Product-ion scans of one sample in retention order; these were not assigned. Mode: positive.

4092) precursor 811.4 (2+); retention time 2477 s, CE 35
mz	1222.5	1221.6	1166.5	1165.5	1164.5	1066.5	1065.5	995.4	994.5	802.0	801.4	793.7	792.8	789.0	788.2	737.5	736.7	727.8	723.1	722.4	681.5	680.9	680.1	667.0	666.2	538.3	456.2	308.2
Relative intensity	4	6	3	10	15	4	7	2	4	5	2	7	2	3	17	14	100	4	9	6	2	7	48	3	13	2	2	2

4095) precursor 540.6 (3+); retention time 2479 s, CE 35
mz	736.3	679.9	582.5	560.6	532.2	531.5	527.4	526.1	522.9	505.7	497.7	491.4	482.5	472.8	471.8	471.0	468.0	458.3	455.7	453.8	449.3	441.4	440.1	429.3	392.4	387.3	379.1	327.2
Relative intensity	100	13	10	6	10	8	18	10	54	11	16	12	18	7	29	5	7	7	7	8	7	13	6	22	8	6	7	32

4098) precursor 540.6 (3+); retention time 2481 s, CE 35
mz	736.4	722.4	531.9	530.9	529.5	523.1	512.3	511.7	509.8	505.6	497.6	495.0	491.5	482.9	481.2	478.4	472.3	464.6	450.4	449.5	440.8	408.4	384.8	369.6	364.2	358.4	349.3	327.3
Relative intensity	100	12	15	14	19	68	12	8	9	8	28	14	14	39	14	11	31	14	8	13	15	8	8	18	23	10	9	56

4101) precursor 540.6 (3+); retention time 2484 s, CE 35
mz	872.5	810.8	736.5	582.6	532.1	531.2	527.5	523.4	522.3	509.7	505.9	497.3	491.3	483.0	472.7	455.1	453.8	440.2	435.3	431.4	429.2	427.1	408.5	383.8	327.3	314.0	306.9	249.3
Relative intensity	8	8	100	10	7	16	9	24	14	6	6	8	27	20	26	8	11	12	8	7	16	6	7	8	20	7	11	7

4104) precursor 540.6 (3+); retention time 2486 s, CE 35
mz	1008.6	872.4	810.8	737.0	736.4	735.2	678.7	656.3	523.3	522.4	497.7	495.2	485.0	482.7	478.9	472.9	471.9	467.5	452.0	449.4	440.2	429.3	404.9	399.2	342.1	327.2	249.6	177.1
Relative intensity	4	7	4	20	100	5	4	4	23	12	8	6	5	17	4	7	4	6	5	6	12	7	13	5	4	19	4	5

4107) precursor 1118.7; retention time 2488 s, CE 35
mz	1100.7	1099.6	1091.4	1083.0	1077.0	1037.0	988.9	980.0	962.5	884.6	858.5	771.8	486.1
Relative intensity	66	10	49	13	11	100	86	37	29	45	67	34	20

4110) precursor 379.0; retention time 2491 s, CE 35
mz	311.0	310.0
Relative intensity	100	29

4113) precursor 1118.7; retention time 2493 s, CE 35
mz	1100.9	1087.4	1086.6	1072.3	1068.5	1027.6	1015.3	1014.4	991.3	961.3	893.9	878.5	841.5	829.6	820.3	793.7	728.4	668.3	424.9	346.5
Relative intensity	11	72	71	25	53	15	15	8	40	12	31	13	17	100	14	8	21	27	34	11

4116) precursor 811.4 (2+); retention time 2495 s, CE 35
mz	1223.7	1222.6	1221.6	1166.5	1165.5	1164.6	1066.5	1065.5	995.5	994.4	801.8	794.0	793.3	789.1	788.3	737.5	736.8	728.6	727.8	723.1	722.5	681.0	680.2	671.5	667.1	666.2	538.4	308.3
Relative intensity	2	7	5	6	16	11	7	5	4	3	5	7	5	5	16	25	100	3	3	14	7	13	47	2	3	15	2	3

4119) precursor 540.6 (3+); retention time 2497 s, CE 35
mz	872.5	808.5	784.4	736.7	680.6	679.9	627.6	626.3	582.7	532.3	525.9	525.0	523.2	509.9	509.3	506.4	505.8	498.0	491.5	489.9	482.7	472.8	449.3	443.5	440.1	429.4	405.3	327.2
Relative intensity	2	2	2	100	3	6	3	2	4	2	5	7	12	3	2	3	4	8	13	3	14	4	4	2	9	3	2	8

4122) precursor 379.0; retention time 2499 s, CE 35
mz	311.0	310.0
Relative intensity	100	28

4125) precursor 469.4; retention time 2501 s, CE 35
mz	452.2	451.5	450.8	437.5	433.4	428.4	423.1	418.9	413.2	404.1	401.9	400.9	388.8	386.1	384.2	370.1	363.2	359.4	357.1	356.3	349.3	343.0	333.1	324.9	317.1	300.7	293.1	257.2
Relative intensity	9	16	19	13	6	7	100	7	6	8	10	30	6	8	12	7	12	6	10	20	14	6	7	6	9	7	6	13

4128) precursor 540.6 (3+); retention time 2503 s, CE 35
mz	1221.7	871.1	809.6	736.4	680.6	522.9	511.7	504.6	496.5	494.5	491.1	482.9	480.9	473.4	472.8	464.4	440.4	435.9	425.2	415.2	404.9	399.2	381.4	379.0	365.4	327.1	251.1	231.2
Relative intensity	8	7	8	100	8	33	6	8	6	7	23	57	14	6	22	13	12	7	25	6	6	7	10	10	8	28	6	9

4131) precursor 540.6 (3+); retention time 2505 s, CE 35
mz	872.2	737.0	736.4	666.3	583.2	529.1	525.7	523.3	513.4	505.8	497.3	488.6	482.7	481.1	472.9	472.0	464.3	462.3	457.9	455.5	440.2	434.8	419.1	418.4	411.2	389.4	327.1	295.1
Relative intensity	13	16	100	11	12	8	10	82	7	11	8	7	23	8	12	7	19	12	7	15	10	10	8	9	10	7	51	7

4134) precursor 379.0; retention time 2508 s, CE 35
mz	311.0	310.0
Relative intensity	100	30

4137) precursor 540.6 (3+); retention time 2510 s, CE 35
mz	872.7	736.4	735.2	583.1	531.1	528.4	525.6	523.2	519.2	509.6	506.0	497.0	495.2	491.3	482.9	481.5	477.3	472.6	458.2	439.8	430.3	426.1	411.5	406.4	404.8	347.0	327.3	313.3
Relative intensity	10	100	5	10	6	10	26	57	17	5	8	8	5	10	29	19	5	15	5	7	10	7	10	6	8	21	19	8

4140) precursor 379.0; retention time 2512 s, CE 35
mz	311.0	310.0
Relative intensity	100	30

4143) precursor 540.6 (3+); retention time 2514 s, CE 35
mz	736.4	728.5	527.1	523.4	519.8	512.3	509.9	505.8	497.4	496.4	494.4	485.0	483.0	481.1	474.8	473.1	472.3	469.4	458.6	441.4	440.3	429.4	427.4	410.3	404.9	355.9	327.2	233.2
Relative intensity	100	5	5	11	13	5	11	10	16	8	7	8	27	16	5	9	12	18	9	5	9	6	7	5	7	7	14	4

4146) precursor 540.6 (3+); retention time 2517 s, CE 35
mz	872.4	784.5	736.4	680.0	523.3	522.3	509.7	505.9	504.1	497.4	494.9	490.3	483.0	482.1	476.0	474.2	472.9	449.5	440.9	435.5	426.3	415.2	407.3	404.7	379.1	333.0	327.4	303.1
Relative intensity	25	22	100	13	36	39	17	25	17	8	8	11	39	15	9	8	21	14	10	9	12	11	21	17	9	9	36	13

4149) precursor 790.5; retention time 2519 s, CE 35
mz	773.1	772.1	770.2	767.5	744.0	741.0	740.4	730.8	722.3	702.8	691.7	658.5	615.7	593.4	591.2	583.6	577.4	565.4	559.5	557.3	541.4	495.2	452.8	439.3	403.1	365.6	283.3	267.3
Relative intensity	26	54	21	19	19	13	83	28	20	25	28	25	16	34	44	26	14	24	100	25	27	21	28	100	18	19	15	15

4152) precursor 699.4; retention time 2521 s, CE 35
mz	538.3	537.3	421.2	365.1	347.2
Relative intensity	7	100	3	5	2

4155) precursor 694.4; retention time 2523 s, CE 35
mz	677.2	676.3	662.2	659.2	609.5	595.6	553.6	515.1	514.3	500.7	497.3	482.5	481.5	479.1	470.5	467.0	453.4	437.0	413.6	405.3	355.5	353.4	335.3	331.2	319.3	261.3	246.3	243.5
Relative intensity	19	35	16	77	9	6	8	35	22	5	100	4	4	5	7	4	12	8	6	5	4	84	20	4	5	6	4	7

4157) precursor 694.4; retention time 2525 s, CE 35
mz	686.1	676.6	672.3	662.3	659.3	650.2	636.7	605.0	581.6	571.6	549.4	532.4	530.7	515.3	514.2	497.4	482.1	468.2	465.4	454.5	453.3	423.3	414.3	353.4	352.6	335.4	247.1	243.3
Relative intensity	5	31	10	26	59	6	4	6	5	3	5	4	3	15	25	100	4	6	4	4	6	3	6	39	13	19	4	6

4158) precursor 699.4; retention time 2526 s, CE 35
mz	538.4	537.3	421.2	365.2	347.1
Relative intensity	9	100	3	5	2

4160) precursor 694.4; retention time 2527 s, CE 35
mz	676.9	676.1	667.5	662.3	659.2	631.9	626.6	609.6	600.5	596.6	544.7	532.4	515.1	514.3	497.3	496.2	482.5	481.3	469.0	465.4	454.4	453.2	405.3	353.3	335.3	327.4	245.3	243.1
Relative intensity	30	31	4	18	65	7	4	10	7	4	6	5	23	36	100	4	10	5	5	4	7	7	6	46	19	3	5	4

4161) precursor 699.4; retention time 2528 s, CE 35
mz	538.3	537.3	421.2	365.1	347.2
Relative intensity	8	100	3	5	1

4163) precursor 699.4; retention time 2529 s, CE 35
mz	538.3	537.3	421.3	365.1	347.1
Relative intensity	7	100	3	5	2

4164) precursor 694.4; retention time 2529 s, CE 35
mz	676.8	665.7	662.4	659.2	650.3	639.2	636.5	626.8	552.2	525.6	515.1	514.3	497.3	486.8	482.3	479.3	469.2	460.8	453.2	413.2	403.9	384.6	353.3	335.4	267.4	263.1	261.3	243.4
Relative intensity	52	6	8	76	5	4	4	4	3	4	37	20	100	11	5	8	5	4	7	6	3	4	68	33	3	3	10	9

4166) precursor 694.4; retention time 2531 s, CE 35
mz	676.8	675.5	674.0	662.3	659.2	654.7	641.2	630.4	626.7	609.3	553.2	532.9	514.9	513.8	497.2	487.3	482.0	471.5	439.2	431.4	414.3	413.4	353.2	335.3	317.3	268.1	261.2	243.2
Relative intensity	43	6	7	16	75	5	6	5	4	16	4	6	58	10	100	5	10	4	5	7	4	6	76	6	5	4	15	13

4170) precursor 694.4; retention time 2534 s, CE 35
mz	685.2	677.6	676.6	662.1	659.2	656.6	648.1	645.3	631.3	626.7	625.9	612.7	609.4	595.7	585.0	553.6	514.7	513.8	511.4	497.3	467.3	426.2	413.3	358.1	353.2	335.4	317.0	261.2
Relative intensity	6	6	30	43	59	6	6	8	5	8	6	5	73	10	6	16	28	7	9	100	6	11	7	9	91	14	9	19

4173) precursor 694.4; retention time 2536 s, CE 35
mz	677.2	676.5	662.1	659.2	656.2	631.2	630.6	626.4	625.6	619.4	612.4	609.3	604.5	561.7	557.8	553.2	550.7	514.8	513.7	497.3	454.6	413.2	353.4	352.7	335.4	305.3	261.1	243.3
Relative intensity	15	43	54	31	13	12	10	11	9	6	5	100	6	8	6	7	7	25	8	77	5	9	52	16	11	6	7	9

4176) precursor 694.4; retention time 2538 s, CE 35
mz	676.6	662.2	659.3	647.9	631.3	630.5	626.6	609.3	580.4	574.5	556.4	555.7	548.0	514.8	497.8	497.2	495.4	482.3	467.6	454.3	413.2	398.3	397.3	391.2	358.3	353.2	313.4	271.5
Relative intensity	19	64	34	14	16	7	13	100	9	11	8	10	19	12	8	29	9	9	9	9	7	9	12	8	7	23	7	6

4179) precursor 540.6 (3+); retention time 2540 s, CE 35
mz	872.5	736.5	679.7	582.7	534.3	531.9	525.6	523.3	522.4	517.5	509.5	505.3	501.8	495.3	484.0	483.2	473.1	471.9	440.2	434.9	429.1	426.2	425.0	404.8	380.1	327.1	301.1	203.1
Relative intensity	6	100	5	11	8	5	10	26	9	8	16	12	7	5	8	21	9	8	9	7	5	7	5	10	6	18	5	5

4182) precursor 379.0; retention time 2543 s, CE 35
mz	311.0	310.0
Relative intensity	100	29

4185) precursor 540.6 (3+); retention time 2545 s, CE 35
mz	1065.6	736.4	533.5	525.6	523.2	509.3	505.9	497.1	493.0	492.0	490.4	489.4	485.1	483.9	482.8	481.2	476.6	472.9	472.1	465.3	440.2	439.2	415.0	404.8	361.9	346.9	327.3	308.2
Relative intensity	10	100	9	30	37	11	11	9	10	11	6	6	6	7	36	20	13	21	12	8	5	7	8	10	7	7	13	6

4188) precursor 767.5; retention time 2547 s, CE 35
mz	749.4	739.3	731.4	723.4	722.3	721.3	704.3	654.3	636.3	609.3
Relative intensity	100	7	7	2	4	2	1	7	5	2

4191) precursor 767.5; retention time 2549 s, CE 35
mz	749.4	739.3	731.4	723.4	722.3	721.4	704.3	665.3	654.3	636.3	609.4
Relative intensity	100	7	7	2	4	2	2	1	8	5	2

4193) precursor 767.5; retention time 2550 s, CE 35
mz	749.4	739.4	731.4	723.4	722.3	721.3	704.3	654.3	636.4	609.3
Relative intensity	100	6	7	2	4	3	1	6	5	2

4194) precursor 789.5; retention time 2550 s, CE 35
mz	772.5	771.5	762.6	761.5	746.5	745.5	743.5	728.5	727.5	718.5	717.5	716.7	704.5	676.6	675.6	662.6	660.5	648.5
Relative intensity	8	33	7	36	20	100	2	2	9	3	12	2	2	2	1	1	1	3

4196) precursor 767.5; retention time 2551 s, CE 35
mz	749.4	739.3	731.4	723.4	722.4	721.5	705.4	704.3	654.4	636.4	609.3	579.3
Relative intensity	100	7	7	2	4	2	1	2	7	5	2	1

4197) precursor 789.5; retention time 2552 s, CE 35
mz	772.5	771.5	762.5	761.5	746.6	745.5	743.5	728.5	727.5	718.5	717.5	716.6	704.5	676.5	662.5	660.5	648.6
Relative intensity	7	34	8	36	22	100	2	2	8	3	12	2	2	1	1	1	2

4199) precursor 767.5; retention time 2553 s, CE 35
mz	749.4	739.4	731.4	723.4	722.3	721.3	704.3	665.2	654.3	636.3	609.3	579.4
Relative intensity	100	7	6	1	4	3	2	1	7	5	3	1

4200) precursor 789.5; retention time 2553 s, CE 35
mz	772.5	771.5	762.5	761.5	746.5	745.5	743.5	728.6	727.5	718.5	717.5	716.7	704.4	688.3	676.4	662.5	660.5	648.5
Relative intensity	8	35	8	38	21	100	2	2	9	2	13	2	2	1	2	2	1	3

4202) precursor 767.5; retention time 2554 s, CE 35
mz	749.4	739.3	731.5	723.4	722.3	721.5	704.4	654.3	636.4	609.3	579.2
Relative intensity	100	7	6	2	3	3	2	6	6	3	2

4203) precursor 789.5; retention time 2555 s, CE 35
mz	772.5	771.5	762.5	761.5	746.5	745.5	743.5	728.5	727.5	718.5	717.5	716.7	704.5	690.4	676.4	662.4	648.5
Relative intensity	8	34	7	39	20	100	2	2	9	3	11	1	2	1	2	2	3

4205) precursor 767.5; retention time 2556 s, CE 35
mz	749.4	739.3	731.4	723.4	722.3	721.3	704.3	654.3	636.4	609.4	579.4
Relative intensity	100	7	6	2	4	3	2	7	5	2	1

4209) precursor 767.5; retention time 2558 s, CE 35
mz	749.4	739.4	731.4	723.4	722.3	721.5	705.5	704.3	654.4	636.3	609.2
Relative intensity	100	7	6	2	3	3	1	2	6	5	3

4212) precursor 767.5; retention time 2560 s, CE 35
mz	749.4	739.4	731.4	723.4	722.3	721.4	704.2	654.3	636.3	609.2	579.4
Relative intensity	100	8	6	2	4	2	2	7	5	2	1

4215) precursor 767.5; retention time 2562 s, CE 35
mz	749.4	739.3	731.4	723.4	722.3	721.3	704.4	654.4	636.3	609.3	579.3
Relative intensity	100	7	7	2	4	3	1	7	5	2	1

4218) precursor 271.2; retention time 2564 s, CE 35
mz	253.2	243.1	229.9	225.3	197.1	170.8	162.3	159.1	157.0	136.9	135.1
Relative intensity	100	33	35	70	23	39	36	35	50	18	62

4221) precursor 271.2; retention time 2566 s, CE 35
mz	253.3	242.8	229.3	226.0	225.3	215.3	193.3	173.2	166.2	163.2	157.2	149.2	144.1
Relative intensity	100	95	13	14	23	20	21	19	23	14	42	21	25

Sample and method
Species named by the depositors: Jatropha curcas
Instrument: LTQ-FT (Thermo Fisher Scientific)
Sample: tissue: leaf; isolate: KDRI2022_MSR1_SSP003; organism: Jatropha curcas
Data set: Jatropha curcas leaf metabolite analysis
Repository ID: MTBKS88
